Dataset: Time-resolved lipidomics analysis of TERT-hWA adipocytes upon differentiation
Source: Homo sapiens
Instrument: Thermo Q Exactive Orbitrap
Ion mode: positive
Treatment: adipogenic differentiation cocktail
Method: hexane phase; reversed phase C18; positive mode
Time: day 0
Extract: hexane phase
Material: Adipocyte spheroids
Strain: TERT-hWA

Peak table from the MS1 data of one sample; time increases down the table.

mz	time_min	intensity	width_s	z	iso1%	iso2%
288.254	27.64	5.5e4	32	-	-	-
253.121	27.64	4.4e4	34	-	-	-
271.153	27.68	1.1e5	920	-	-	-
347.891	27.68	8.6e4	180	-	-	-
271.227	27.68	7.2e4	598	-	-	-
538.147	27.68	6.6e4	124	-	-	-
330.191	27.68	5.2e4	29	-	-	-
546.344	27.73	1.6e5	627	-	-	-
339.142	27.73	1.4e5	595	-	-	-
498.401	27.73	5.9e4	93	-	-	-
291.157	27.73	5.1e4	29	-	-	-
285.965	27.77	1.1e5	478	-	-	-
284.267	27.77	1.0e5	974	-	-	-
386.919	27.77	7.3e4	204	-	-	-
357.919	27.77	6.9e4	347	-	-	-
520.438	27.77	6.8e4	414	-	-	-
381.341	27.77	6.7e4	305	-	-	-
279.195	27.77	5.8e4	117	-	-	-
408.333	27.77	5.0e4	16	-	-	-
358.223	27.77	4.7e4	21	-	-	-
255.196	27.82	1.1e5	792	-	-	-
295.227	27.82	1.1e5	726	-	-	-
252.051	27.82	8.1e4	432	-	-	-
456.848	27.82	7.7e4	252	-	-	-
420.260	27.82	7.4e4	675	-	-	-
334.837	27.82	6.0e4	77	-	-	-
418.244	27.82	5.8e4	77	-	-	-
334.295	27.82	5.6e4	53	-	-	-
353.230	27.82	5.2e4	29	-	-	-
279.144	27.82	4.8e4	26	-	-	-
563.371	27.86	7.1e4	707	-	-	-
626.213	27.86	6.9e4	164	-	-	-
310.201	27.86	6.3e4	18	-	-	-
344.207	27.86	5.6e4	21	-	-	-
281.211	27.86	5.4e4	34	-	-	-
688.201	27.86	4.3e4	10	-	-	-
330.900	27.90	1.8e5	403	-	-	-
352.306	27.90	1.4e5	953	-	-	-
646.460	27.90	7.4e4	744	-	-	-
276.145	27.90	6.9e4	111	-	-	-
463.132	27.90	6.2e4	159	-	-	-
339.289	27.90	5.0e4	29	-	-	-
638.657	27.95	8.4e4	430	-	-	-
601.472	27.95	6.0e4	297	-	-	-
399.348	27.95	5.9e4	77	-	-	-
256.163	27.95	5.9e4	40	-	-	-
367.211	27.95	5.5e4	16	-	-	-
479.394	27.99	1.3e5	600	-	-	-
332.840	27.99	7.4e4	132	-	-	-
333.300	28.03	1.2e5	784	-	-	-
553.199	28.03	7.8e4	568	-	-	-
363.311	28.03	6.0e4	16	-	-	-
261.131	28.03	5.3e4	24	-	-	-
497.425	28.08	9.2e4	758	-	-	-
374.218	28.08	5.6e4	77	-	-	-
374.064	28.08	5.6e4	24	-	-	-
297.206	28.08	5.3e4	29	-	-	-
320.244	28.12	8.1e4	640	-	-	-
391.311	28.12	6.7e4	488	-	-	-
439.873	28.12	5.2e4	21	-	-	-
405.264	28.17	6.2e4	69	-	-	-
360.238	28.17	5.2e4	21	-	-	-
425.365	28.21	1.5e5	784	-	-	-
283.116	28.21	1.2e5	584	-	-	-
400.828	28.21	8.7e4	699	-	-	-
402.825	28.21	8.0e4	702	-	-	-
285.169	28.21	7.4e4	582	-	-	-
400.249	28.21	6.4e4	143	-	-	-
832.242	28.21	5.9e4	64	-	-	-
334.837	28.21	5.7e4	77	-	-	-
416.374	28.21	5.2e4	16	-	-	-
341.306	28.21	4.4e4	32	-	-	-
256.176	28.26	8.5e4	1134	-	-	-
384.347	28.26	7.7e4	45	-	-	-
290.953	28.26	6.7e4	95	-	-	-
329.211	28.26	5.2e4	24	-	-	-
284.332	28.26	4.9e4	50	-	-	-
460.306	28.30	5.9e4	27	-	-	-
291.872	28.30	5.5e4	50	-	-	-
277.142	28.34	1.2e5	565	-	-	-
306.191	28.34	7.9e4	806	-	-	-
362.228	28.34	7.7e4	236	-	-	-
272.223	28.34	6.9e4	98	-	-	-
364.175	28.34	5.3e4	32	-	-	-
279.232	28.39	1.6e5	718	-	-	-
283.190	28.39	8.5e4	752	-	-	-
285.243	28.39	7.3e4	752	-	-	-
462.147	28.39	6.5e4	21	-	-	-
386.233	28.39	6.0e4	42	-	-	-
524.835	28.39	5.7e4	95	-	-	-
307.190	28.39	4.7e4	11	-	-	-
366.264	28.43	1.3e5	592	-	-	-
290.160	28.43	1.1e5	483	-	-	-
311.185	28.43	8.9e4	811	-	-	-
353.230	28.43	5.9e4	32	-	-	-
299.185	28.43	4.8e4	16	-	-	-
391.264	28.48	6.1e4	61	-	-	-
276.262	28.48	5.4e4	19	-	-	-
251.126	28.52	1.4e5	598	-	-	-
368.293	28.52	8.6e4	579	-	-	-
